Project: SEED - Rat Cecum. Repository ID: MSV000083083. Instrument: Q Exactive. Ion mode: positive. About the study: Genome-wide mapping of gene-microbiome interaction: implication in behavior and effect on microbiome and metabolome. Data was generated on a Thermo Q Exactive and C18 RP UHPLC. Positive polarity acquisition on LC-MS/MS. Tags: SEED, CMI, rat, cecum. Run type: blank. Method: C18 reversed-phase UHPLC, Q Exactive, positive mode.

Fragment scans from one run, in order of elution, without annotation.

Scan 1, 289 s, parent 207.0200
>50%: 115.964. 15-50%: 133.975. 4-15%: 116.972, 184.001. <4%: 142.975, 148.112, 156.990, 165.990.

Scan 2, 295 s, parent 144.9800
>50%: 121.966. 15-50%: 62.929. 4-15%: 103.955, 120.965, 144.982. <4%: 131.961.

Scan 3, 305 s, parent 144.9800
>50%: 121.966. 15-50%: 62.929. 4-15%: 103.955. <4%: 80.940, 120.965, 131.962, 144.982.

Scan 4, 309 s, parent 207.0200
>50%: 115.964. 15-50%: 133.974. 4-15%: 165.991, 184.002. <4%: 61.976, 116.971, 156.991.

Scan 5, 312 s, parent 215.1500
>50%: 215.154. 15-50%: 87.977. 4-15%: 173.989. <4%: 50.021, 123.138.

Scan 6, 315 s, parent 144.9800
>50%: 121.966. 15-50%: 62.929. 4-15%: 103.955. <4%: 120.964, 144.982.

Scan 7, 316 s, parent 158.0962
>50%: 158.096. 15-50%: 90.977. 4-15%: 102.091, 117.959. <4%: 76.933, 106.895.

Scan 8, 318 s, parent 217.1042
>50%: 217.104. 4-15%: 66.893.

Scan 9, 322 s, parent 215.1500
>50%: 215.154. 15-50%: 87.977, 173.988. 4-15%: 124.983. <4%: 102.949.

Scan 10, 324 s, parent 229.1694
>50%: 229.169. <4%: 59.052, 81.022, 218.944.

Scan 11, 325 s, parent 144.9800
>50%: 121.966. 15-50%: 62.929. 4-15%: 103.955, 144.982. <4%: 120.965.

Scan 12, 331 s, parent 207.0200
>50%: 115.964. 15-50%: 133.974. 4-15%: 148.112, 165.991, 184.001. <4%: 70.913, 72.985, 116.972, 142.019, 156.991, 177.097.

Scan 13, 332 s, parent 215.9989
>50%: 87.977. 15-50%: 173.989. 4-15%: 130.995, 151.888.

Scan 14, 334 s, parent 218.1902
>50%: 218.191. 4-15%: 53.067, 73.933.

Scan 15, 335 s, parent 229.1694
>50%: 229.169. 4-15%: 211.126. <4%: 216.818.

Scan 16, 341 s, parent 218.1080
>50%: 217.105. 15-50%: 218.108, 218.190. <4%: 217.170, 218.088, 218.128.

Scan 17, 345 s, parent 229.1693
>50%: 229.170. 4-15%: 211.125. <4%: 148.086.

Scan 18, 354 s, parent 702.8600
>50%: 90.976, 158.964, 226.951. 4-15%: 362.926. <4%: 57.018.

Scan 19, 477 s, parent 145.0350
>50%: 122.019. 4-15%: 84.960, 97.007, 121.966. <4%: 60.987, 78.997, 102.970, 103.956, 104.008, 120.023, 145.035.

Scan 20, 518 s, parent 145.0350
>50%: 122.019. 15-50%: 84.960. 4-15%: 97.007, 121.966. <4%: 62.929, 78.997, 102.970, 104.009, 145.036.

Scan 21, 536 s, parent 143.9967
>50%: 84.960, 120.023, 122.019. 15-50%: 97.008, 102.970. 4-15%: 78.997, 102.013, 120.981, 121.966. <4%: 60.958, 60.987, 104.009, 121.027.

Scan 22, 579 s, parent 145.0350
>50%: 122.019. 15-50%: 84.960. 4-15%: 97.007, 104.008, 121.966. <4%: 60.987, 62.929, 78.997, 102.970, 120.023, 123.022.

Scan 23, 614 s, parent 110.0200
>50%: 87.004. 4-15%: 77.999, 96.009. <4%: 67.054, 72.937, 86.006, 88.004, 90.948.

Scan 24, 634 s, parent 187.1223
>50%: 187.123. 15-50%: 88.021, 122.964. <4%: 104.954, 109.882, 123.965, 145.980, 154.954, 158.854.

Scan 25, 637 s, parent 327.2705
>50%: 95.016. 15-50%: 77.005, 327.272. 4-15%: 92.999, 262.876. <4%: 57.070, 77.027, 113.027.

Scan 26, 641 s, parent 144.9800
>50%: 121.966. 15-50%: 62.929. 4-15%: 103.955, 144.982. <4%: 131.962.

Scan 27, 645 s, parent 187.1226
>50%: 187.122. 4-15%: 88.021, 122.964. <4%: 83.085, 90.974.

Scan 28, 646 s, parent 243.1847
>50%: 243.185. 4-15%: 80.882, 96.060, 210.049.

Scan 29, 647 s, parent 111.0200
>50%: 70.065, 87.004. 15-50%: 55.055, 76.044.

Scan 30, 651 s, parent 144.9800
>50%: 121.966. 15-50%: 62.929. 4-15%: 103.955, 144.982. <4%: 122.969.

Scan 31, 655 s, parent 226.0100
>50%: 91.054. 15-50%: 59.088, 83.876, 109.019, 186.788.

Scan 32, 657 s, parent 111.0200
>50%: 87.004. 15-50%: 70.065, 91.061, 107.017.

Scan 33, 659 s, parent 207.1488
>50%: 115.964. 15-50%: 133.975, 207.149. 4-15%: 148.112, 165.992, 184.002. <4%: 156.990.

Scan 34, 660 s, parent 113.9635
>50%: 72.937. 15-50%: 55.055, 97.101.

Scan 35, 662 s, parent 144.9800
>50%: 121.966. 15-50%: 62.929. 4-15%: 103.955, 144.982. <4%: 120.965.

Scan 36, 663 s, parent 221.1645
>50%: 221.165. 15-50%: 138.959, 156.970, 162.127. 4-15%: 55.027, 79.994, 113.963, 180.802, 203.103, 215.783. <4%: 60.083.

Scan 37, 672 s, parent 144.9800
>50%: 121.966. 15-50%: 62.929. 4-15%: 103.955, 144.982. <4%: 120.965.

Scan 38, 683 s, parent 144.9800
>50%: 121.966. 15-50%: 62.929. 4-15%: 103.955. <4%: 120.965, 144.982.

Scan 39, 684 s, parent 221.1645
>50%: 221.165. 15-50%: 156.970, 162.128. 4-15%: 84.064, 138.959, 214.827, 217.884.

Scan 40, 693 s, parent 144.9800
>50%: 121.966. 15-50%: 62.929. 4-15%: 103.955, 144.982. <4%: 120.964.

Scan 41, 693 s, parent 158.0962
>50%: 158.096. 4-15%: 75.949, 117.959. <4%: 66.086, 102.091.

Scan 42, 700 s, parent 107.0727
>50%: 107.073. 4-15%: 74.008, 79.054.

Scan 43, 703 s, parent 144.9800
>50%: 121.966. 15-50%: 62.929. 4-15%: 103.956. <4%: 120.965, 144.982.

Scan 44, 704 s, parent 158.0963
>50%: 158.096. 4-15%: 102.091, 117.959. <4%: 64.085, 94.909.

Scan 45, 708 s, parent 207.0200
>50%: 115.964. 15-50%: 133.974. 4-15%: 165.991, 184.001. <4%: 116.972, 118.097, 148.111, 156.990, 193.023.

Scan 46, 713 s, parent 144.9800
>50%: 121.966. 15-50%: 62.929. 4-15%: 103.956, 144.982. <4%: 120.965, 122.963.

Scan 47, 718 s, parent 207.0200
>50%: 115.964. 15-50%: 133.974. 4-15%: 148.112, 165.991, 184.001. <4%: 113.931, 116.972, 156.991.
